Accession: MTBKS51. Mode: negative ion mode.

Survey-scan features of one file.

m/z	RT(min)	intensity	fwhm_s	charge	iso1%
168.836	9.48	1.5e1	4	-	-
125.929	9.48	1.3e1	7	-	-
145.927	9.48	1.0e1	3	-	-
293.170	9.50	2.7e1	6	-	-
237.102	9.50	1.3e1	4	-	-
122.890	9.50	6.4e0	3	-	-
162.838	9.50	2.9e1	13	-	-
172.830	9.50	1.9e1	6	-	-
168.988	9.54	4.6e1	9	-	-
134.892	9.54	2.3e1	5	-	-
159.873	9.54	1.3e1	7	-	-
174.830	9.54	1.2e1	9	-	-
146.934	9.55	1.3e1	6	-	-
395.243	9.56	1.9e1	4	-	-
162.989	9.56	1.0e1	4	-	-
118.992	9.56	1.0e1	10	-	-
218.865	9.56	6.1e0	3	-	-
102.949	9.56	2.6e1	14	-	-
207.836	9.56	1.1e1	7	-	-
197.811	9.57	3.1e1	5	-	-
112.980	9.57	8.3e0	5	-	-
117.927	9.58	2.8e1	28	-	-
195.808	9.58	2.7e1	4	-	-
103.919	9.58	1.7e1	7	-	-
155.864	9.58	7.1e0	3	-	-
160.840	9.59	3.5e1	9	-	-
405.263	9.60	2.9e1	8	-	-
170.834	9.61	2.5e1	8	-	-
145.926	9.61	9.1e0	6	-	-
942.334	9.61	7.3e0	4	-	-
100.933	9.62	2.1e1	3	-	-
217.862	9.62	1.1e1	6	-	-
369.972	9.62	1.0e1	4	-	-
134.987	9.62	1.0e1	4	-	-
151.876	9.62	9.1e0	3	-	-
197.806	9.63	3.1e1	3	-	-
101.935	9.64	9.8e0	5	-	-
103.925	9.64	8.1e0	5	-	-
135.900	9.64	7.1e0	6	-	-
206.971	9.65	1.5e1	4	-	-
141.871	9.65	1.3e1	5	-	-
136.895	9.66	1.2e1	3	-	-
199.801	9.67	1.5e1	4	-	-
207.831	9.67	7.1e0	4	-	-
157.860	9.68	6.9e0	5	-	-
123.901	9.69	7.4e0	5	-	-
188.847	9.69	7.1e0	6	-	-
141.866	9.71	1.2e1	5	-	-
172.829	9.72	2.2e1	6	-	-
134.985	9.72	1.3e1	3	-	-
118.927	9.72	8.1e0	3	-	-
160.844	9.73	2.1e1	7	-	-
168.834	9.74	1.8e1	7	-	-
173.868	9.74	1.1e1	7	-	-
195.814	9.75	2.6e1	8	-	-
170.832	9.75	2.1e1	4	-	-
125.929	9.76	1.6e1	5	-	-
200.854	9.76	8.0e0	5	-	-
134.982	9.77	7.1e0	4	-	-
118.933	9.78	1.3e1	4	-	-
123.899	9.78	8.1e0	5	-	-
160.839	9.78	2.2e1	5	-	-
162.986	9.78	1.2e1	4	-	-
115.919	9.79	5.5e1	118	-	-
162.837	9.79	2.7e1	9	-	-
262.860	9.79	6.9e0	6	-	-
197.811	9.80	2.8e1	6	-	-
127.871	9.80	2.3e1	8	-	-
103.915	9.80	1.4e1	7	-	-
183.013	9.80	1.4e1	6	-	-
168.986	9.81	2.1e1	4	-	-
179.837	9.81	8.1e0	7	-	-
136.905	9.81	8.1e0	3	-	-
122.892	9.81	6.1e0	7	-	-
195.810	9.82	2.6e1	5	-	-
168.990	9.82	2.5e1	8	-	-
114.935	9.82	1.5e1	15	-	-
199.803	9.83	1.8e1	7	-	-
206.971	9.83	1.4e1	5	-	-
531.268	9.84	4.7e1	4	-	-
162.982	9.84	1.2e1	3	-	-
172.825	9.85	1.6e1	5	-	-
135.898	9.85	8.2e0	13	-	-
485.269	9.86	4.5e1	5	-	-
339.191	9.86	1.7e1	5	-	-
199.851	9.86	1.2e1	4	-	-
141.868	9.86	1.1e1	5	-	-
272.795	9.86	9.1e0	7	-	-
161.868	9.86	8.2e0	6	-	-
112.985	9.87	1.5e1	3	-	-
155.863	9.87	6.1e0	9	-	-
531.280	9.88	4.5e1	4	-	-
174.826	9.89	1.2e1	7	-	-
162.835	9.89	2.2e1	4	-	-
170.832	9.89	2.2e1	4	-	-
207.835	9.89	1.1e1	4	-	-
160.839	9.90	3.4e1	4	-	-
127.871	9.90	2.8e1	3	-	-
195.812	9.90	2.6e1	8	-	-
531.272	9.91	3.9e1	6	-	-
